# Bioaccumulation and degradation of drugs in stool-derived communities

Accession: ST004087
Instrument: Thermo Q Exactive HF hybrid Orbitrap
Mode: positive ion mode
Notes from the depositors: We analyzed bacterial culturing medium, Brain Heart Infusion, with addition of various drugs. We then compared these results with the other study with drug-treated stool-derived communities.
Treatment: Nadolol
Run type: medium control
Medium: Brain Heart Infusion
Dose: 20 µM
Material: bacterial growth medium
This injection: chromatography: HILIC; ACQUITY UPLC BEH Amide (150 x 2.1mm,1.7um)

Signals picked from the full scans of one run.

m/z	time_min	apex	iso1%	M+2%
300.8972	0.34	3.7e5	-	-
363.8011	0.34	3.4e5	-	-
359.8187	0.34	4.4e6	15	-
285.8936	0.34	3.8e6	-	-
336.8028	0.34	2.9e6	-	-
118.0653	0.34	2.8e6	-	-
143.9591	0.34	2.8e6	-	-
223.9884	0.34	2.1e6	-	-
111.0205	0.34	1.9e6	-	-
364.7977	0.34	1.6e6	-	-
303.9041	0.34	1.5e6	-	-
72.9376	0.34	1.4e6	-	-
116.9721	0.34	9.6e5	-	-
161.9697	0.34	9.4e5	-	-
130.9665	0.34	8.0e5	-	-
107.5176	0.34	6.4e5	-	-
304.9027	0.34	6.3e5	-	-
503.7540	0.34	5.4e5	-	-
108.5178	0.34	5.4e5	-	-
98.9618	0.34	4.9e5	-	-
147.9775	0.34	4.9e5	-	-
210.0584	0.34	4.7e5	-	-
70.0656	0.34	3.9e5	-	-
114.9565	0.34	3.7e5	-	-
384.8087	0.34	3.6e5	-	-
160.9694	0.34	3.5e5	-	-
362.8022	0.34	3.4e5	-	-
136.0216	0.34	3.3e5	-	-
326.9201	0.35	3.2e6	-	-
505.7493	0.35	1.8e6	19	30
405.8242	0.35	1.6e6	-	-
128.9509	0.35	1.0e6	-	-
142.9912	0.35	1.0e6	-	-
407.8244	0.35	1.0e6	-	-
327.9181	0.35	9.9e5	-	-
332.9108	0.35	9.5e5	-	-
357.8234	0.35	8.9e5	-	-
400.8454	0.35	6.5e5	-	-
377.8292	0.35	6.3e5	-	-
318.8867	0.35	5.3e5	-	-
309.8951	0.35	3.9e5	-	-
96.9722	0.35	3.6e5	-	-
181.9883	0.35	2.5e6	-	-
166.0975	0.35	1.7e6	-	-
107.0705	0.35	9.5e5	-	-
188.9785	0.35	8.8e5	-	-
433.8191	0.35	8.6e5	-	-
129.9587	0.35	8.2e5	-	-
355.8762	0.35	7.5e5	-	-
341.9238	0.35	5.3e5	-	-
125.9724	0.35	5.2e5	-	-
313.9287	0.35	5.0e5	-	-
209.9460	0.35	4.1e5	-	-
185.9832	0.35	3.9e5	-	-
200.9958	0.36	3.8e6	-	-
194.1540	0.36	1.9e6	-	-
125.0711	0.36	1.7e6	-	-
680.4800	0.36	1.7e6	42	-
692.3451	0.36	1.7e6	41	49
180.1594	0.36	1.4e6	11	-
708.5117	0.36	1.2e6	50	-
536.1656	0.36	1.1e6	-	-
169.9773	0.36	1.1e6	-	-
199.1886	0.36	1.0e6	-	-
201.9911	0.36	8.6e5	-	-
663.4538	0.36	8.1e5	49	-
171.1492	0.36	7.5e5	-	-
137.0000	0.36	7.1e5	-	-
207.1241	0.36	6.2e5	-	-
538.7227	0.36	4.5e5	-	-
177.9797	0.36	4.3e5	-	-
197.0009	0.36	4.0e5	-	-
182.0222	0.36	3.7e5	-	-
537.5351	0.36	3.6e5	-	-
110.5220	0.37	1.6e6	-	-
119.0857	0.37	1.0e6	-	-
419.3151	0.37	4.6e5	-	-
654.3317	0.37	4.6e5	-	-
391.2843	0.37	4.2e5	-	-
488.1939	0.37	1.6e6	-	-
279.1590	0.37	9.2e5	-	-
490.1916	0.37	7.6e5	-	-
96.3100	0.37	6.6e5	-	-
475.3104	0.37	6.2e5	-	-
402.2851	0.37	4.7e5	-	-
605.3918	0.38	2.7e6	37	-
205.1435	0.38	2.3e6	-	-
477.3647	0.38	1.8e6	-	-
586.4318	0.38	1.2e6	-	-
207.1380	0.38	1.1e6	-	-
358.2012	0.38	9.3e5	-	-
602.4267	0.38	6.6e5	-	-
374.2536	0.38	5.7e5	-	-
630.4581	0.38	5.6e5	-	-
403.2912	0.38	5.1e5	-	-
384.3472	0.38	3.4e5	-	-
119.0898	0.38	3.4e5	-	-
338.3418	0.39	3.4e6	26	-
87.0445	0.39	3.1e6	-	-
226.1802	0.39	1.7e6	-	-
177.1122	0.39	1.3e6	-	-
220.1696	0.39	1.1e6	-	-
244.1908	0.39	8.8e5	-	-
367.2301	0.39	8.3e5	-	-
135.0805	0.39	8.1e5	-	-
336.3109	0.39	8.1e5	-	-
188.1282	0.39	7.2e5	-	-
230.1751	0.39	6.4e5	-	-
158.1539	0.39	6.1e5	-	-
202.1227	0.39	5.8e5	-	-
399.2232	0.39	5.4e5	-	-
585.4002	0.39	5.1e5	-	-
200.1646	0.39	4.1e5	-	-
220.1333	0.39	3.6e5	-	-
195.1380	0.39	3.3e5	-	-
559.1652	0.40	3.5e6	-	-
600.1919	0.40	3.4e6	36	-
239.1278	0.40	2.9e6	-	-
454.2616	0.40	2.5e6	-	-
179.1543	0.40	2.1e6	-	-
500.2670	0.40	1.9e6	-	-
130.0500	0.40	1.9e6	-	-
213.1387	0.40	1.8e6	-	-
163.0754	0.40	1.7e6	-	-
248.1476	0.40	1.4e6	-	-
380.3371	0.40	1.0e6	-	-
639.2713	0.40	7.6e5	-	-
641.2698	0.40	7.4e5	-	-
211.0866	0.40	4.5e6	-	-
372.2597	0.40	4.3e6	-	-
172.9564	0.40	2.9e6	-	-
234.1321	0.40	2.8e6	22	-
369.2459	0.40	2.1e6	-	-
359.3156	0.40	1.9e6	23	-
135.0917	0.40	1.4e6	-	-
592.3896	0.40	1.4e6	-	-
226.0120	0.40	1.2e6	-	-
175.1189	0.40	9.7e5	-	-
353.2664	0.40	9.4e5	-	-
217.1071	0.40	9.1e5	-	-
64.0163	0.40	9.1e5	-	-
188.0005	0.40	9.1e5	-	-
147.1128	0.40	9.1e5	-	-
174.9533	0.40	9.0e5	-	-
178.1226	0.40	7.6e5	-	-
165.1387	0.40	7.6e5	-	-
199.9752	0.40	6.2e5	-	-
228.0074	0.40	4.8e5	-	-
239.2369	0.40	4.3e5	-	-
331.2844	0.41	4.0e6	21	-
531.1341	0.41	3.9e6	28	19
355.2843	0.41	3.6e6	-	-
572.1606	0.41	3.6e6	33	29
222.1852	0.41	3.4e6	-	-
373.2949	0.41	3.1e6	-	-
426.2302	0.41	2.5e6	-	-
472.2358	0.41	1.9e6	29	-
250.1647	0.41	1.3e6	-	-
151.1230	0.41	8.7e5	-	-
376.3422	0.41	8.2e5	-	-
313.2736	0.41	7.5e5	-	-
274.2124	0.41	4.4e5	-	-
182.9418	0.41	3.8e5	-	-
345.2637	0.42	4.4e6	-	-
311.1854	0.42	4.2e6	-	-
395.2769	0.42	3.3e6	-	-
401.2405	0.42	2.7e6	-	-
119.0857	0.42	2.4e6	-	-
348.3109	0.42	1.9e6	-	-
229.1336	0.42	1.6e6	-	-
228.1958	0.42	1.5e6	-	-
164.1071	0.42	1.1e6	-	-
150.0914	0.42	8.5e5	-	-
262.0744	0.42	8.2e5	-	-
255.1592	0.42	4.9e5	-	-
151.0754	0.42	3.4e6	-	-
138.0914	0.42	3.4e6	-	-
73.0653	0.42	2.8e6	-	-
133.0649	0.42	1.6e6	-	-
146.0601	0.42	1.3e6	-	-
251.1853	0.42	1.3e6	-	-
105.0702	0.42	1.2e6	-	-
218.1176	0.42	1.2e6	-	-
268.2119	0.42	1.1e6	-	-
267.1704	0.42	1.1e6	-	-
194.1176	0.42	1.1e6	-	-
236.1282	0.42	1.0e6	-	-
174.0913	0.42	9.1e5	-	-
183.9848	0.42	8.7e5	-	-
198.1126	0.42	8.5e5	-	-
117.0913	0.42	8.2e5	-	-
148.0757	0.42	7.8e5	-	-
229.1434	0.42	6.8e5	-	-
91.0546	0.42	6.8e5	-	-
240.1230	0.42	6.5e5	-	-
131.1068	0.42	6.3e5	-	-
183.1016	0.42	6.3e5	-	-
148.0604	0.42	6.2e5	-	-
159.1128	0.42	5.9e5	-	-
186.1488	0.42	5.0e5	-	-
181.9931	0.42	4.7e5	-	-
194.0812	0.42	4.6e5	-	-
95.0859	0.42	4.3e5	-	-
322.2125	0.42	4.1e5	-	-
168.0655	0.42	3.8e5	-	-
227.1754	0.43	3.7e6	-	-
181.1335	0.43	3.3e6	-	-
111.0205	0.43	3.2e6	-	-
231.0934	0.43	3.2e6	-	-
430.2006	0.43	3.1e6	-	-
213.1597	0.43	3.1e6	-	-
135.1016	0.43	2.9e6	-	-
116.1436	0.43	2.6e6	-	-
207.1856	0.43	2.6e6	-	-
110.5221	0.43	2.5e6	-	-
224.0117	0.43	2.4e6	-	-
256.1591	0.43	2.3e6	-	-
170.1175	0.43	2.0e6	-	-
422.3476	0.43	1.9e6	-	-
179.1179	0.43	1.9e6	-	-
207.1129	0.43	1.9e6	-	-
393.1220	0.43	1.9e6	28	-
95.0607	0.43	1.9e6	-	-
102.0552	0.43	1.8e6	-	-
138.0550	0.43	1.7e6	-	-
120.0445	0.43	1.6e6	-	-
368.1268	0.43	1.6e6	-	-
166.0975	0.43	1.6e6	-	-
241.1699	0.43	1.6e6	-	-
354.1113	0.43	1.5e6	-	-
230.1176	0.43	1.5e6	-	-
184.1332	0.43	1.5e6	-	-
102.0916	0.43	1.4e6	-	-
195.1492	0.43	1.4e6	-	-
219.1128	0.43	1.3e6	-	-
182.1177	0.43	1.3e6	-	-
342.1814	0.43	1.2e6	-	-
130.1591	0.43	1.2e6	-	-
242.2842	0.43	1.1e6	-	-
140.0706	0.43	1.1e6	-	-
112.0182	0.43	1.1e6	-	-
196.0969	0.43	1.1e6	-	-
166.1228	0.43	1.1e6	-	-
327.9184	0.43	1.1e6	-	-
301.2121	0.43	1.1e6	-	-
311.0685	0.43	1.1e6	-	-
253.1546	0.43	1.0e6	-	-
136.0758	0.43	1.0e6	-	-
215.1178	0.43	9.8e5	-	-
183.1493	0.43	9.8e5	-	-
450.3790	0.43	9.5e5	-	-
190.0862	0.43	9.5e5	-	-
418.2337	0.43	9.1e5	-	-
241.0969	0.43	8.9e5	-	-
65.0061	0.43	8.6e5	-	-
315.1914	0.43	8.0e5	-	-
196.0479	0.43	7.8e5	-	-
191.1178	0.43	7.7e5	-	-
201.1023	0.43	7.6e5	-	-
173.0921	0.43	7.5e5	-	-
301.1754	0.43	7.3e5	-	-
224.1282	0.43	7.1e5	-	-
193.0973	0.43	7.0e5	-	-
116.1072	0.43	6.8e5	-	-
200.1071	0.43	6.8e5	-	-
208.0969	0.43	6.6e5	-	-
97.0651	0.43	6.2e5	-	-
177.1022	0.43	6.1e5	-	-
172.1333	0.43	6.0e5	-	-
205.0173	0.43	5.9e5	-	-
89.0601	0.43	5.4e5	-	-
206.0812	0.43	5.4e5	-	-
259.1442	0.43	4.9e5	-	-
80.0499	0.43	4.9e5	-	-
283.1652	0.43	4.8e5	-	-
186.0913	0.43	4.8e5	-	-
250.1551	0.43	4.8e5	-	-
205.0972	0.43	4.7e5	-	-
233.1286	0.43	4.6e5	-	-
137.9877	0.43	4.6e5	-	-
115.0755	0.43	4.4e5	-	-
179.0814	0.43	4.4e5	-	-
152.9949	0.43	4.1e5	-	-
257.1286	0.43	4.1e5	-	-
134.0601	0.43	3.8e5	-	-
128.1071	0.43	3.8e5	-	-
200.1282	0.43	3.8e5	-	-
114.0664	0.43	3.6e5	-	-
231.1125	0.43	3.9e6	-	-
88.1125	0.43	3.3e6	-	-
210.1126	0.43	3.1e6	-	-
326.9200	0.43	2.9e6	-	-
356.2543	0.43	2.2e6	-	-
359.8187	0.43	2.0e6	-	-
261.1597	0.43	2.0e6	-	-
453.3071	0.43	1.8e6	-	-
193.1336	0.43	1.7e6	-	-
274.2740	0.43	1.5e6	-	-
433.8189	0.43	1.5e6	-	-
178.0863	0.43	1.5e6	-	-
285.8935	0.43	1.5e6	-	-
168.1019	0.43	1.4e6	-	-
354.2386	0.43	1.4e6	-	-
209.1285	0.43	1.2e6	-	-
196.1333	0.43	1.2e6	-	-
405.8242	0.43	1.2e6	-	-
246.8624	0.43	1.2e6	-	-
317.2072	0.43	1.0e6	-	-
379.1064	0.43	1.0e6	-	-
350.1001	0.43	9.0e5	-	-
122.0602	0.43	8.9e5	-	-
83.0608	0.43	8.8e5	-	-
303.9041	0.43	8.6e5	-	-
532.0100	0.43	8.5e5	-	-
247.1440	0.43	8.2e5	-	-
160.0968	0.43	7.8e5	-	-
384.2129	0.43	7.7e5	-	-
212.1415	0.43	7.6e5	-	-
219.1745	0.43	7.1e5	-	-
109.5218	0.43	6.5e5	-	-
221.1285	0.43	6.3e5	-	-
361.0843	0.43	6.2e5	-	-
307.8997	0.43	6.1e5	-	-
340.1660	0.43	6.0e5	-	-
175.0866	0.43	6.0e5	-	-
407.8239	0.43	5.9e5	-	-
252.1707	0.43	5.8e5	-	-
343.0580	0.43	5.8e5	-	-
286.8920	0.43	5.7e5	-	-
124.0394	0.43	4.5e5	-	-
235.1078	0.43	4.0e5	-	-
234.1600	0.43	4.0e5	-	-
269.1494	0.43	3.8e5	-	-
249.1235	0.43	3.4e5	-	-
183.1129	0.44	3.3e6	9	-
386.0800	0.44	3.0e6	22	-
158.0812	0.44	1.7e6	-	-
61.2815	0.44	7.8e5	-	-
186.1125	0.44	7.4e5	-	-
358.1762	0.44	6.7e5	-	-
61.2825	0.44	5.3e5	-	-
427.1064	0.44	5.1e5	-	-
384.0641	0.44	4.7e5	-	-
336.0846	0.44	4.5e5	-	-
324.0646	0.44	4.1e5	-	-
127.0391	0.44	4.0e5	-	-
130.0864	0.45	1.2e6	-	-
215.0849	0.45	1.2e6	-	-
120.0809	0.45	1.2e6	-	-
300.1708	0.45	1.0e6	-	-
88.0761	0.45	9.7e5	-	-
160.0758	0.45	9.3e5	-	-
170.0812	0.45	6.5e5	-	-
127.0868	0.45	6.4e5	-	-
107.0528	0.45	6.3e5	-	-
169.0608	0.45	6.2e5	-	-
306.1213	0.45	4.2e5	-	-
163.0867	0.45	4.1e5	-	-
91.0216	0.45	4.0e5	-	-
329.0254	0.45	4.6e6	-	-
108.0811	0.45	2.4e6	-	-
151.0866	0.45	1.9e6	-	-
370.0520	0.45	1.9e6	18	-
133.0762	0.45	1.7e6	-	-
124.0759	0.45	1.7e6	-	-
133.1054	0.45	9.5e5	-	-
311.1966	0.45	8.2e5	-	-
126.0551	0.45	5.6e5	-	-
189.1021	0.45	4.2e5	-	-
326.0469	0.45	4.1e5	-	-
187.1077	0.45	4.0e5	-	-
119.0606	0.45	3.8e5	-	-
322.0952	0.45	3.4e5	-	-
122.0966	0.46	4.0e6	13	-
188.0931	0.46	3.8e6	8	-
220.1445	0.46	2.7e6	14	-
96.0447	0.46	1.9e6	-	-
192.1131	0.46	7.9e5	-	-
201.9910	0.46	7.8e5	-	-
286.1551	0.46	5.7e5	-	-
268.0507	0.46	5.3e5	-	-
410.1711	0.46	4.0e5	-	-
128.0708	0.47	2.3e6	-	-
61.0402	0.47	1.1e6	-	-
140.1071	0.47	8.7e5	-	-
318.8867	0.47	6.2e5	-	-
215.1390	0.47	4.8e5	-	-
212.1007	0.47	4.2e5	-	-
360.0232	0.47	3.4e5	-	-
162.0663	0.47	4.0e6	-	-
239.9954	0.47	2.6e6	9	12
385.9258	0.47	1.8e6	-	-
233.1034	0.47	1.3e6	-	-
192.1020	0.47	9.3e5	-	-
198.1241	0.47	7.4e5	-	-
74.0605	0.47	4.8e5	-	-
147.0917	0.47	3.7e5	-	-
361.9077	0.47	3.6e5	-	-
281.0220	0.48	3.1e6	14	12
255.0765	0.48	2.5e6	-	-
